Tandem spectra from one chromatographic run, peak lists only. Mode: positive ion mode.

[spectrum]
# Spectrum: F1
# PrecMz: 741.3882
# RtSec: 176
m/z | int
137.8265 | 10
206.0784 | 9
212.0947 | 11
220.1375 | 8
338.0489 | 8
350.0621 | 11
383.1251 | 9
403.2346 | 9
404.0587 | 9
410.5040 | 9
439.1967 | 13
442.2108 | 10
449.8935 | 10
467.1123 | 15
475.0045 | 9
476.0676 | 9
487.0218 | 8
491.4159 | 8
522.1379 | 10
537.1252 | 9
550.0912 | 8
558.1958 | 8
570.4706 | 9
570.9793 | 11
572.6797 | 16
590.6054 | 9
603.6498 | 8
606.1598 | 8
612.9816 | 8
615.2504 | 12
619.4477 | 9
635.9717 | 11
687.9547 | 10
713.1568 | 13
713.7626 | 13
741.3922 | 100

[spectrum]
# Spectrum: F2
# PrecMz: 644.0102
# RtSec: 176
m/z | int
163.0489 | 7
168.9824 | 6
206.0986 | 5
295.1427 | 6
297.1330 | 6
329.1341 | 4
330.1403 | 6
337.1073 | 4
341.9967 | 8
369.1321 | 7
371.1122 | 5
414.2568 | 7
437.9846 | 5
440.1888 | 6
484.6591 | 5
491.1696 | 7
517.9948 | 5
531.6726 | 5
574.8758 | 7
577.0423 | 5
582.4598 | 5
602.0283 | 8
604.0324 | 8
609.3105 | 6
610.1455 | 5
621.9809 | 6
624.2747 | 5
640.1371 | 6
640.9937 | 16
641.2385 | 7
641.5098 | 5
642.0423 | 6
642.2837 | 7
644.0153 | 100

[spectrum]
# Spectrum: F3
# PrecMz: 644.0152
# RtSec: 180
m/z | int
86.1012 | 11
133.9612 | 11
150.0625 | 8
163.0645 | 9
181.0536 | 8
218.9908 | 9
274.9376 | 11
287.1083 | 9
288.0477 | 9
295.0574 | 8
314.9012 | 8
320.9033 | 11
331.1033 | 11
359.1560 | 14
365.0894 | 9
385.0661 | 14
393.9678 | 9
400.4153 | 8
417.0558 | 10
419.6908 | 8
434.9744 | 8
442.0818 | 9
443.2181 | 8
458.3007 | 10
503.0370 | 9
506.6834 | 8
563.0697 | 8
597.5792 | 9
600.1436 | 8
602.0237 | 11
609.1443 | 8
619.1481 | 8
640.9971 | 49
641.4940 | 11
642.0041 | 9
644.0100 | 100

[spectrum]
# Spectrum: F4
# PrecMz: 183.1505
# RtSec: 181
m/z | int
84.9598 | 5
97.9696 | 13
111.0578 | 4
113.9629 | 5
115.9812 | 3
119.0848 | 5
127.0969 | 4
129.0361 | 4
131.9757 | 6
133.9610 | 3
133.9790 | 9
137.0285 | 5
141.9547 | 7
148.0778 | 6
154.9982 | 5
156.1190 | 5
156.1411 | 100
157.1444 | 7
158.9721 | 8
158.9983 | 6
159.9700 | 12
159.9910 | 7
163.0432 | 5
163.0729 | 5
167.0709 | 4
176.9581 | 7
178.8913 | 5
179.1083 | 7
179.8731 | 5
183.1512 | 61

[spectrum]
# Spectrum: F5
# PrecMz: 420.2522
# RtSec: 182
m/z | int
107.0475 | 4
111.0474 | 4
120.0752 | 8
146.0295 | 4
150.0939 | 10
159.1137 | 6
168.1100 | 13
169.0480 | 6
182.8871 | 5
191.0252 | 6
193.1295 | 7
194.0154 | 5
194.1064 | 10
195.1117 | 4
217.0797 | 5
218.0228 | 6
235.1445 | 6
247.0883 | 7
259.1360 | 5
259.1661 | 10
260.9537 | 6
271.0930 | 6
277.1580 | 13
295.1685 | 12
301.0070 | 5
308.8629 | 6
326.0252 | 5
329.0252 | 5
355.2073 | 4
362.0820 | 5
380.2160 | 5
394.2454 | 5
399.0684 | 6
405.0656 | 5
418.2515 | 8
420.2505 | 100

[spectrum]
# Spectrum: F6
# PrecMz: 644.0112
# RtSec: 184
m/z | int
138.1045 | 12
170.0267 | 9
189.0641 | 7
190.0559 | 8
222.9505 | 6
236.0643 | 7
317.1689 | 9
318.3408 | 8
323.9684 | 6
331.2260 | 7
340.0321 | 7
341.1659 | 7
357.9702 | 7
379.9915 | 8
387.0835 | 13
389.7471 | 6
394.9745 | 6
425.0240 | 8
425.0859 | 7
451.4294 | 9
457.9271 | 7
498.2024 | 10
498.9839 | 7
510.0980 | 7
537.6428 | 8
561.9836 | 6
563.0212 | 7
582.0297 | 10
587.5634 | 7
602.0211 | 16
622.0126 | 13
625.1627 | 7
637.3152 | 6
640.1940 | 9
641.8076 | 7
644.0099 | 100

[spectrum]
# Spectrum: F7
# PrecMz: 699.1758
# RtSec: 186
m/z | int
137.0605 | 3
179.0881 | 3
244.0091 | 3
267.0595 | 5
307.0645 | 5
307.0988 | 3
317.1004 | 5
325.0726 | 4
343.0848 | 14
344.0895 | 6
345.0522 | 3
347.0749 | 4
355.0594 | 4
361.1014 | 3
369.0652 | 23
369.2051 | 5
370.0611 | 8
370.1107 | 4
371.1388 | 6
371.1682 | 5
387.0749 | 100
388.0942 | 11
389.0295 | 3
389.0718 | 4
405.4040 | 3
494.2143 | 3
534.1179 | 8
534.6198 | 5
548.2031 | 3
584.0662 | 3
615.6740 | 4
619.2487 | 4
644.0078 | 12
695.3647 | 4
697.3372 | 4
699.1737 | 75

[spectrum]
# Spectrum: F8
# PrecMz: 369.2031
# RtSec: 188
m/z | int
83.0884 | 5
138.0498 | 5
149.0971 | 5
166.0891 | 28
179.0927 | 5
184.1372 | 5
208.0967 | 50
209.0810 | 7
209.0959 | 9
225.0456 | 8
226.0643 | 11
226.1099 | 100
227.1116 | 21
231.0008 | 5
247.9289 | 10
249.0565 | 5
319.9845 | 5
325.0836 | 5
331.2162 | 7
334.1617 | 6
339.2291 | 7
341.2261 | 5
343.0522 | 8
343.0885 | 11
347.9996 | 7
351.1897 | 7
352.7780 | 6
357.4289 | 8
360.0111 | 19
361.0914 | 7
362.1596 | 7

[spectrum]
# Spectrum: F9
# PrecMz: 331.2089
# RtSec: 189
m/z | int
93.0538 | 7
98.0596 | 7
105.0344 | 10
135.1184 | 8
149.0636 | 14
171.1001 | 9
177.0526 | 8
179.0729 | 10
181.0660 | 10
184.0932 | 8
185.1262 | 13
203.1278 | 9
221.1018 | 9
231.0797 | 17
233.9771 | 8
234.0333 | 10
236.9505 | 7
237.1668 | 8
249.0374 | 8
249.0909 | 17
253.0874 | 7
254.0977 | 8
259.0813 | 8
263.0588 | 8
267.0970 | 40
268.0979 | 13
268.2086 | 10
268.9984 | 7
285.0302 | 7
288.2455 | 7
295.0966 | 100
296.1052 | 20
313.1095 | 8
329.0963 | 10
329.1936 | 33
331.2096 | 71

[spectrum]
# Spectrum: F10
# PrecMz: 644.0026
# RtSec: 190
m/z | int
161.0608 | 5
162.0582 | 5
162.0971 | 6
189.0842 | 6
206.9135 | 5
266.9626 | 5
272.9093 | 5
277.2068 | 6
323.0565 | 7
352.9413 | 5
370.9651 | 5
380.1475 | 6
405.1993 | 6
413.6783 | 6
436.9944 | 5
439.0496 | 5
441.1865 | 4
445.5213 | 7
456.9915 | 4
475.0999 | 9
497.1403 | 5
525.1760 | 6
543.8414 | 5
552.9138 | 5
562.0748 | 6
602.0287 | 7
606.3050 | 5
610.5860 | 5
622.0219 | 5
630.3992 | 5
641.0002 | 13
641.2559 | 7
641.5054 | 11
642.0165 | 7
642.1039 | 5
644.0067 | 100

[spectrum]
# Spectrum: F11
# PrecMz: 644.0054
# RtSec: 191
m/z | int
117.0714 | 7
149.0509 | 6
184.9646 | 6
185.9511 | 6
219.0251 | 6
226.0700 | 5
228.0492 | 5
235.1221 | 6
263.1103 | 7
309.0685 | 6
322.0921 | 6
332.0754 | 6
332.9596 | 5
350.1427 | 5
392.2879 | 7
395.1893 | 5
401.1244 | 6
437.1746 | 9
502.0311 | 5
505.3816 | 8
508.8908 | 6
534.4523 | 7
547.2852 | 8
561.9891 | 6
567.9218 | 6
572.1341 | 6
582.9343 | 6
597.2880 | 8
602.0262 | 6
622.0262 | 20
622.3207 | 10
622.9379 | 6
627.2305 | 6
640.9411 | 10
641.0100 | 11
644.0101 | 100

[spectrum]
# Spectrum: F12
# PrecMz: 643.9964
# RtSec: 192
m/z | int
119.0851 | 44
147.8685 | 46
210.9566 | 51
230.0928 | 46
234.1175 | 44
248.9170 | 44
249.0418 | 43
258.0847 | 63
279.1719 | 40
286.0288 | 52
292.9163 | 41
313.9352 | 38
315.1121 | 46
343.1932 | 56
390.1290 | 62
393.0826 | 44
414.0759 | 40
461.2114 | 43
464.2073 | 44
465.0571 | 100
469.4499 | 46
477.0746 | 51
483.0969 | 62
488.0660 | 44
497.5561 | 44
504.4735 | 56
518.7052 | 41
521.8137 | 71
541.0753 | 68
566.2064 | 38
577.2553 | 48
601.9921 | 48
621.9999 | 44
622.0279 | 62
641.0085 | 94
641.3117 | 57

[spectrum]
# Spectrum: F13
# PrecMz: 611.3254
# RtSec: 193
m/z | int
115.0886 | 10
133.0887 | 17
167.0726 | 9
188.0064 | 9
195.1267 | 10
208.0638 | 11
233.9524 | 10
239.0311 | 9
261.1381 | 10
268.1255 | 14
339.0933 | 10
345.1726 | 11
346.1293 | 11
349.1906 | 9
378.4577 | 10
389.0867 | 10
392.0568 | 13
397.1436 | 9
412.0486 | 9
437.2318 | 11
459.0464 | 9
463.9951 | 10
489.0396 | 11
494.0321 | 9
508.5623 | 9
544.4126 | 10
549.0060 | 11
560.0903 | 11
565.3276 | 11
576.2040 | 12
600.8282 | 9
608.3203 | 10
608.7665 | 9
608.8185 | 13
609.3198 | 22
611.3325 | 100

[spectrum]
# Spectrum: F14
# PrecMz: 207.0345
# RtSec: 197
m/z | int
117.0013 | 21
125.9867 | 18
143.0563 | 19
143.9982 | 15
144.9963 | 11
147.0123 | 12
148.0555 | 12
149.0226 | 11
183.0375 | 18
184.9758 | 21
189.0262 | 19
189.0573 | 11
201.0395 | 13
203.0001 | 9
204.0073 | 13
207.0345 | 100

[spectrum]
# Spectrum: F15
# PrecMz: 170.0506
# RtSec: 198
m/z | int
88.9513 | 8
91.0565 | 15
105.0703 | 100
106.0729 | 11
115.0556 | 10
116.9940 | 6
133.0652 | 5
153.1249 | 8
165.0070 | 5
166.1734 | 8
170.0494 | 55

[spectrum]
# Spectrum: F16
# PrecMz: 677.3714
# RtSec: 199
m/z | int
86.0954 | 6
96.0477 | 8
105.0342 | 6
133.0861 | 24
140.0669 | 5
155.0763 | 6
162.0572 | 6
206.0314 | 5
303.1501 | 6
311.1019 | 6
313.1630 | 6
347.2234 | 10
349.1841 | 9
357.0731 | 6
371.2209 | 8
382.9193 | 5
407.4209 | 6
437.2189 | 6
441.5374 | 7
461.1736 | 9
471.0116 | 7
475.5406 | 6
477.4549 | 6
498.0763 | 5
505.2249 | 6
508.2183 | 5
544.7849 | 7
566.1249 | 6
572.0375 | 6
591.1335 | 7
645.4655 | 7
666.3838 | 9
674.3506 | 17
674.8731 | 9
675.4084 | 9
677.3681 | 100

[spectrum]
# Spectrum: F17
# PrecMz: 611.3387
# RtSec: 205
m/z | int
120.0774 | 12
127.0605 | 10
140.0665 | 8
161.0624 | 9
180.1062 | 15
211.1215 | 21
225.1404 | 12
264.1464 | 9
285.1598 | 22
290.1144 | 9
301.1693 | 14
318.1665 | 13
329.1454 | 11
331.9520 | 11
336.0258 | 12
343.1310 | 9
343.1700 | 19
344.1712 | 28
345.1743 | 12
346.1888 | 10
350.8220 | 10
371.1058 | 12
410.0980 | 10
422.0911 | 10
442.8778 | 13
445.0774 | 9
466.2548 | 15
468.1638 | 9
468.2548 | 87
469.2525 | 42
486.2666 | 9
547.0709 | 10
593.3325 | 49
594.3402 | 36
609.6240 | 9
611.3408 | 100

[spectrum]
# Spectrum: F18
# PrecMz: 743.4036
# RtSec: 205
m/z | int
162.1215 | 7
168.0863 | 8
168.1168 | 7
175.0914 | 10
206.1040 | 10
298.8229 | 8
303.1757 | 8
314.0316 | 10
314.1809 | 8
347.1186 | 7
348.8623 | 8
373.0797 | 8
380.3354 | 8
434.1631 | 9
434.9000 | 8
466.8869 | 10
475.4869 | 8
481.2626 | 8
526.1133 | 11
544.5538 | 8
554.1765 | 8
561.5566 | 8
569.2979 | 8
610.7259 | 8
628.6130 | 10
635.5867 | 10
660.0976 | 9
666.2136 | 8
685.7039 | 8
686.4321 | 9
688.3867 | 8
728.6660 | 9
740.3806 | 13
740.9343 | 25
741.4397 | 12
743.4110 | 100

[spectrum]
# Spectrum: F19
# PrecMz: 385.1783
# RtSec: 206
m/z | int
86.0969 | 4
95.0828 | 4
123.0393 | 4
126.0894 | 5
135.1162 | 4
154.9992 | 5
164.9737 | 5
178.0605 | 3
189.1054 | 3
193.0298 | 5
194.0299 | 4
207.0667 | 3
215.0236 | 4
237.0362 | 4
253.0809 | 3
255.1161 | 13
261.1223 | 7
265.9783 | 3
277.0385 | 5
277.1003 | 5
283.0903 | 5
283.1215 | 4
296.1615 | 3
301.1204 | 4
303.1792 | 6
307.1943 | 3
318.1300 | 4
330.1335 | 4
331.0009 | 4
331.2112 | 4
344.0663 | 4
351.0220 | 4
352.9880 | 4
358.8759 | 3
367.2691 | 4
385.1797 | 100

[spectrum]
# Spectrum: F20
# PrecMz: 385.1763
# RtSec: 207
m/z | int
98.0555 | 6
122.0619 | 6
127.0974 | 7
132.1040 | 9
137.1256 | 8
153.0813 | 6
157.0175 | 7
165.0436 | 7
185.0207 | 9
195.0925 | 8
216.9490 | 7
228.9665 | 9
234.0476 | 9
247.0875 | 6
247.9145 | 10
251.1730 | 7
255.1154 | 8
264.9728 | 6
270.0591 | 7
284.9394 | 6
290.0138 | 9
294.0814 | 6
295.9863 | 7
307.0244 | 7
317.0225 | 7
317.1119 | 7
321.0222 | 8
323.1233 | 7
325.9990 | 9
326.1533 | 8
331.2054 | 7
360.2412 | 7
361.2478 | 7
362.1047 | 8
379.9819 | 7
385.1799 | 100

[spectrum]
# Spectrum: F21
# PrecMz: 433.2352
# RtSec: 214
m/z | int
109.1008 | 6
120.0815 | 9
141.0082 | 9
177.0844 | 8
204.0430 | 7
219.0996 | 6
225.0524 | 8
241.9415 | 7
268.9288 | 7
272.0089 | 10
287.1117 | 7
290.1358 | 10
291.1055 | 7
292.1992 | 9
293.2175 | 7
298.0995 | 7
308.1474 | 12
320.2699 | 7
333.1408 | 7
352.8607 | 8
355.4268 | 9
360.1018 | 9
365.2420 | 7
366.0164 | 7
371.2164 | 11
385.0207 | 8
392.0094 | 7
398.3264 | 9
400.2350 | 7
409.4664 | 7
410.0531 | 7
415.1999 | 13
416.0011 | 7
430.2275 | 7
431.2032 | 7
433.2299 | 100

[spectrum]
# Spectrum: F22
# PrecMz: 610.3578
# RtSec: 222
m/z | int
126.0956 | 4
167.0699 | 3
168.1042 | 18
169.1052 | 3
189.0148 | 4
200.0813 | 5
206.1181 | 5
242.1440 | 4
259.0818 | 3
261.0943 | 4
270.1606 | 4
293.1801 | 5
298.1797 | 4
344.1746 | 4
359.2053 | 4
375.0573 | 5
382.9532 | 4
394.9738 | 6
432.1911 | 4
468.2542 | 5
478.0924 | 4
486.2638 | 4
503.6090 | 6
509.3985 | 4
513.0391 | 4
517.2819 | 5
519.1499 | 4
524.3969 | 4
527.1208 | 4
581.6637 | 6
589.2421 | 5
592.5349 | 4
593.3381 | 7
595.3408 | 4
598.7452 | 4
610.3594 | 100

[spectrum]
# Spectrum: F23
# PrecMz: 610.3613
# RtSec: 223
m/z | int
116.0709 | 8
148.0748 | 5
168.0993 | 26
201.0128 | 6
203.0023 | 8
225.1455 | 6
240.7304 | 6
247.1462 | 6
259.1596 | 8
265.9460 | 6
276.1856 | 7
278.0968 | 6
287.9542 | 7
299.1020 | 9
301.0576 | 8
305.1842 | 6
313.9736 | 10
316.3489 | 6
325.1620 | 6
343.0852 | 25
344.1389 | 6
353.0490 | 5
377.1339 | 5
464.9539 | 5
468.2801 | 5
474.3064 | 5
485.2787 | 10
487.9810 | 7
510.6131 | 6
562.1067 | 7
567.5347 | 5
571.1670 | 6
591.3071 | 7
600.9351 | 5
608.3223 | 8
610.3598 | 100

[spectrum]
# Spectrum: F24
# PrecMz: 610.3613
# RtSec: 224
m/z | int
145.0452 | 6
168.1053 | 12
169.1331 | 6
170.2142 | 6
182.0806 | 5
186.1424 | 6
192.1122 | 8
234.8354 | 7
258.1633 | 7
291.1723 | 9
292.1142 | 5
306.1664 | 7
315.1353 | 6
324.9337 | 6
327.0039 | 6
329.1484 | 7
342.0464 | 6
370.1039 | 5
377.9653 | 7
403.6581 | 7
434.9681 | 6
438.0612 | 8
448.0437 | 7
460.2827 | 5
468.2501 | 19
484.0874 | 7
484.1824 | 5
486.1012 | 7
489.1046 | 6
497.1674 | 6
520.2506 | 6
525.8793 | 6
543.2098 | 5
569.1250 | 6
608.2895 | 11
610.3642 | 100

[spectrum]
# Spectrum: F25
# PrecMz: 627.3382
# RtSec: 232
m/z | int
126.0927 | 18
150.0893 | 18
166.0848 | 6
175.0411 | 6
184.0995 | 15
210.9223 | 8
212.9206 | 8
245.9302 | 6
247.9340 | 10
277.1723 | 7
284.1186 | 6
289.9433 | 7
291.1714 | 33
292.1673 | 12
295.1832 | 6
307.1624 | 6
309.1820 | 59
310.1843 | 7
329.1626 | 6
407.8928 | 6
424.2531 | 7
430.7956 | 6
435.6796 | 6
444.2675 | 6
464.2746 | 6
468.2010 | 6
542.0164 | 13
560.0235 | 9
565.2411 | 6
593.3336 | 9
609.3207 | 7
610.3250 | 8
623.0343 | 11
624.0338 | 100
625.0391 | 46
625.3315 | 8

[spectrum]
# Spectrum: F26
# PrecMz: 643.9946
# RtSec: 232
m/z | int
122.0825 | 33
140.0688 | 29
177.0580 | 34
211.1099 | 44
225.0498 | 36
230.1307 | 29
268.0615 | 31
287.1094 | 37
344.1714 | 100
347.1913 | 29
387.9083 | 29
423.1679 | 34
439.0925 | 29
468.2492 | 43
469.2467 | 80
469.2849 | 37
488.2256 | 30
510.2662 | 32
511.3834 | 32
525.0447 | 54
544.9074 | 31
549.2505 | 46
555.3184 | 44
570.0962 | 31
570.2258 | 34
593.4474 | 36
594.3264 | 48
601.9336 | 40
602.0299 | 58
606.6730 | 38
611.9141 | 36
637.3372 | 36
640.3920 | 38
641.0016 | 90
641.3732 | 54
642.3884 | 37

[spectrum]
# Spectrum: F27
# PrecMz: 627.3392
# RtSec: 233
m/z | int
126.0860 | 17
134.0642 | 6
150.0912 | 5
166.0863 | 15
184.0991 | 23
225.9410 | 7
227.1092 | 7
247.9333 | 7
248.9152 | 6
291.1217 | 5
291.1826 | 12
292.1777 | 14
292.9301 | 6
293.1826 | 8
295.9512 | 6
302.1563 | 11
309.1120 | 6
309.1853 | 70
310.1923 | 11
311.0174 | 7
336.8891 | 6
338.1805 | 7
413.2366 | 5
469.2596 | 5
499.0908 | 7
542.0112 | 8
558.1734 | 7
593.3247 | 6
594.3311 | 9
596.3463 | 6
602.9781 | 6
609.2591 | 8
609.3350 | 7
624.0324 | 100
625.0338 | 20
627.3411 | 16

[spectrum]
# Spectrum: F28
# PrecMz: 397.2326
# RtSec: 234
m/z | int
97.9933 | 3
133.9716 | 5
138.0582 | 3
152.0700 | 5
154.9319 | 3
159.1207 | 5
166.0882 | 27
167.0959 | 3
180.0769 | 5
183.1135 | 4
208.0994 | 50
209.0951 | 4
226.1095 | 100
227.1087 | 12
236.0859 | 4
240.9319 | 3
248.9823 | 4
259.0248 | 3
266.9493 | 3
279.0634 | 4
286.1048 | 4
293.2030 | 4
296.9398 | 6
297.9034 | 3
298.1042 | 3
312.2667 | 4
320.9613 | 3
324.1618 | 3
332.2341 | 4
350.9989 | 3
351.1024 | 6
352.0903 | 3
363.1153 | 3
367.2291 | 3
395.2273 | 4
395.3588 | 4

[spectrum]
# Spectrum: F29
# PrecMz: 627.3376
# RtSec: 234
m/z | int
120.0807 | 5
126.0911 | 20
132.0723 | 5
150.0945 | 6
166.0862 | 21
184.0986 | 22
216.1056 | 5
229.9279 | 9
245.9358 | 8
246.9205 | 7
263.9482 | 6
270.9382 | 5
287.0702 | 5
289.9518 | 7
291.1714 | 21
293.1830 | 5
303.0230 | 6
309.1839 | 50
310.1859 | 6
343.1836 | 6
402.2134 | 5
410.3281 | 9
415.9663 | 5
422.1388 | 6
423.8730 | 5
450.8347 | 7
454.1472 | 5
468.2559 | 8
476.9870 | 6
477.9913 | 6
560.0141 | 6
593.3080 | 6
599.1242 | 5
622.0392 | 5
624.0346 | 100
624.9271 | 6

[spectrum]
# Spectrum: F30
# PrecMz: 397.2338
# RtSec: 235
m/z | int
113.9636 | 4
126.0927 | 6
133.9700 | 5
138.0601 | 6
149.0186 | 7
154.1231 | 3
161.0665 | 3
166.0884 | 20
166.1313 | 5
167.0884 | 5
178.0349 | 4
180.0746 | 4
181.1025 | 4
193.0842 | 4
208.0998 | 69
209.1057 | 9
213.8037 | 5
226.0281 | 5
226.0711 | 4
226.1095 | 100
227.1124 | 11
243.9498 | 3
249.9272 | 4
282.9853 | 3
312.1131 | 4
322.9866 | 4
326.3616 | 5
336.9923 | 4
366.6664 | 4
367.0025 | 4
370.0939 | 4
371.1343 | 3
376.0015 | 4
383.6947 | 6
395.2171 | 3
397.2347 | 8

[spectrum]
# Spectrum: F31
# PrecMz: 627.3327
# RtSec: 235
m/z | int
166.0864 | 8
184.0945 | 19
210.9185 | 6
212.9161 | 5
252.2321 | 7
266.1061 | 6
267.0646 | 6
272.9149 | 8
275.1773 | 7
290.1343 | 9
291.1719 | 19
292.1485 | 7
301.1537 | 8
309.1846 | 26
310.1765 | 12
310.9416 | 7
336.0828 | 6
356.0005 | 5
363.2651 | 6
401.1812 | 6
477.9888 | 6
509.6004 | 6
540.0020 | 6
542.0117 | 6
560.0187 | 10
576.9232 | 6
593.3372 | 7
622.0264 | 8
623.0248 | 8
624.0327 | 100
625.0031 | 9
625.0445 | 21
625.3460 | 7
625.3780 | 11
625.7595 | 6
627.3356 | 8

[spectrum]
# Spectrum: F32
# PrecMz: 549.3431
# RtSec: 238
m/z | int
126.0899 | 9
127.1119 | 11
136.0085 | 7
138.0932 | 7
154.8820 | 10
164.0711 | 10
184.1774 | 9
196.1052 | 9
198.1154 | 7
205.1264 | 7
225.1404 | 10
238.2201 | 12
256.0154 | 9
284.1567 | 7
295.0342 | 10
299.1757 | 39
300.1829 | 100
301.1864 | 22
302.1896 | 8
319.0015 | 9
336.1289 | 9
336.3306 | 26
355.2266 | 8
355.3451 | 11
369.1632 | 10
373.2266 | 7
398.3017 | 11
424.2517 | 10
425.2669 | 33
449.8770 | 7
485.7132 | 8
489.5771 | 8
503.9204 | 10
530.3729 | 10
547.0359 | 11
549.3469 | 82

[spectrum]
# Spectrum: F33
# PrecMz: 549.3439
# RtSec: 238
m/z | int
99.9899 | 7
148.0196 | 6
150.0947 | 5
161.1407 | 6
164.0689 | 10
180.1063 | 9
186.1082 | 5
187.0143 | 8
203.9925 | 7
207.1015 | 6
226.1361 | 6
227.1601 | 11
229.9576 | 6
238.2203 | 11
299.1753 | 49
300.1871 | 54
301.1880 | 9
312.9802 | 5
331.0976 | 6
331.2288 | 6
335.0222 | 8
336.3290 | 10
422.2188 | 5
425.2669 | 21
457.9932 | 8
458.1125 | 5
471.1083 | 5
477.0242 | 6
489.5403 | 5
496.4577 | 5
503.9884 | 5
514.2108 | 5
529.4819 | 5
530.3729 | 5
547.2950 | 10
549.3470 | 100

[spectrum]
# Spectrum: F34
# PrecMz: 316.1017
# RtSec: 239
m/z | int
105.0381 | 5
113.0967 | 5
125.0622 | 9
127.9627 | 5
130.9352 | 5
140.0091 | 6
148.8981 | 5
149.0301 | 5
149.0593 | 29
151.0421 | 18
161.0976 | 6
164.9966 | 6
203.9790 | 5
207.0298 | 7
212.8728 | 4
221.1204 | 8
222.0799 | 6
226.9352 | 6
232.8983 | 5
239.9366 | 6
241.0581 | 8
242.1124 | 5
245.1087 | 5
266.0296 | 4
270.0978 | 32
273.0427 | 5
275.1461 | 9
278.8507 | 6
291.0019 | 6
291.0286 | 7
294.8244 | 7
298.0879 | 100
299.0956 | 21
299.1686 | 6
304.9806 | 8
314.2031 | 6

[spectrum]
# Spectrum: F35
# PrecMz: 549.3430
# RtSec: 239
m/z | int
99.9875 | 7
109.1036 | 8
124.0517 | 7
128.9668 | 9
136.0752 | 7
162.0826 | 8
174.1351 | 8
201.1124 | 7
218.0319 | 9
224.1996 | 8
227.1513 | 17
256.2230 | 10
285.1592 | 8
299.1758 | 45
300.1848 | 69
301.1841 | 12
318.3172 | 7
336.3287 | 16
338.1206 | 8
341.9195 | 7
354.3290 | 11
365.1468 | 9
409.7177 | 8
416.1820 | 7
424.2570 | 18
425.2684 | 21
452.1231 | 8
458.9314 | 7
460.8816 | 8
463.9255 | 7
485.0220 | 8
493.1743 | 7
530.3721 | 11
537.1936 | 10
547.2247 | 7
549.3401 | 100

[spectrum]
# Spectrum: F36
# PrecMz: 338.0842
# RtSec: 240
m/z | int
84.9585 | 10
145.1763 | 14
157.0174 | 8
189.0444 | 11
193.1252 | 11
198.0129 | 9
201.9762 | 9
205.0809 | 12
215.0250 | 8
215.8980 | 9
238.8985 | 12
243.9424 | 9
247.0891 | 9
247.1280 | 13
260.9637 | 11
264.1600 | 7
273.0943 | 11
293.1495 | 9
294.2881 | 7
305.9449 | 8
309.1002 | 11
311.1271 | 11
313.0083 | 8
314.2110 | 11
314.9503 | 11
325.9194 | 14
331.2169 | 18
333.0823 | 9
335.2254 | 11
336.2424 | 9
338.0849 | 100

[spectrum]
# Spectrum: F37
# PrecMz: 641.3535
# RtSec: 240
m/z | int
110.9068 | 13
147.0461 | 13
255.1040 | 10
256.2169 | 10
277.1840 | 12
291.0378 | 11
291.1761 | 10
293.1852 | 14
301.1582 | 15
308.9390 | 11
311.1346 | 13
313.2147 | 10
344.1638 | 23
371.1322 | 10
394.2116 | 12
402.2170 | 11
407.2294 | 11
408.2421 | 12
443.6911 | 10
468.1785 | 11
468.2544 | 74
469.2601 | 25
470.2576 | 19
489.9387 | 13
498.7744 | 12
502.2379 | 15
515.1227 | 10
518.7354 | 14
520.7213 | 11
544.6212 | 12
585.1785 | 12
593.3353 | 100
594.3370 | 37
608.9908 | 11
617.9949 | 14
639.3771 | 51

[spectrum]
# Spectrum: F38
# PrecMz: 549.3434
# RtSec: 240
m/z | int
99.9855 | 5
177.0675 | 7
183.0097 | 5
188.1695 | 6
194.1945 | 7
225.1478 | 7
227.0517 | 5
250.1295 | 6
268.1152 | 6
299.1727 | 19
300.1839 | 79
301.1934 | 8
319.0790 | 6
336.2789 | 6
336.3304 | 12
350.8990 | 6
352.0869 | 6
354.3284 | 9
355.3421 | 6
367.1433 | 6
425.2621 | 20
426.2802 | 8
455.0664 | 6
460.1763 | 6
470.9456 | 7
475.0891 | 10
479.3413 | 6
493.3535 | 6
493.9935 | 8
502.0192 | 6
507.8848 | 6
524.4719 | 6
531.2607 | 6
547.2535 | 8
547.3682 | 13
549.3435 | 100

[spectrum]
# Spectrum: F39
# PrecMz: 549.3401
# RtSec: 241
m/z | int
125.0602 | 9
126.0918 | 16
130.0660 | 8
145.0524 | 7
146.0845 | 7
163.0448 | 7
210.9730 | 10
212.2087 | 8
224.9937 | 11
230.0172 | 9
233.9611 | 8
247.0175 | 8
285.1541 | 13
287.1263 | 9
299.0903 | 8
299.1755 | 56
300.1835 | 100
301.1917 | 24
331.2133 | 9
336.3283 | 23
337.1084 | 10
337.3375 | 22
342.1165 | 11
352.0604 | 8
354.3483 | 8
367.0294 | 8
424.2644 | 15
425.2602 | 7
426.2784 | 18
429.6998 | 9
465.2554 | 8
479.5600 | 7
490.1010 | 7
511.6940 | 8
547.3629 | 17
549.3439 | 69

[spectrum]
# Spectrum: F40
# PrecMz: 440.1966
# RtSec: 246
m/z | int
117.0334 | 5
121.1030 | 3
124.0579 | 4
145.0290 | 23
149.0613 | 6
176.0422 | 5
177.0152 | 5
177.0558 | 100
178.0563 | 12
195.0756 | 3
201.0538 | 5
220.0537 | 4
233.0629 | 6
245.2190 | 5
250.0478 | 4
254.1956 | 6
259.1083 | 3
271.1321 | 4
276.0857 | 4
294.0861 | 5
297.1037 | 6
307.0930 | 17
307.1461 | 6
308.8810 | 5
310.0857 | 5
324.0911 | 6
325.1066 | 8
351.0895 | 9
366.1401 | 4
381.0320 | 5
389.9025 | 5
400.2023 | 4
416.0032 | 6
418.0471 | 4
429.1681 | 4
435.0081 | 4

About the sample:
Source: Homo sapiens
MS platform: impact
Preparation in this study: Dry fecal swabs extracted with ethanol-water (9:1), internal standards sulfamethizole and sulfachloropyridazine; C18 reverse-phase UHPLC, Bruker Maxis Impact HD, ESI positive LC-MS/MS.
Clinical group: healthy
Material: feces
Time: day 24
Extract: ethanol-water (9:1)
Method: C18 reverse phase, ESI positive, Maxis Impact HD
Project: Malawi Legume Study
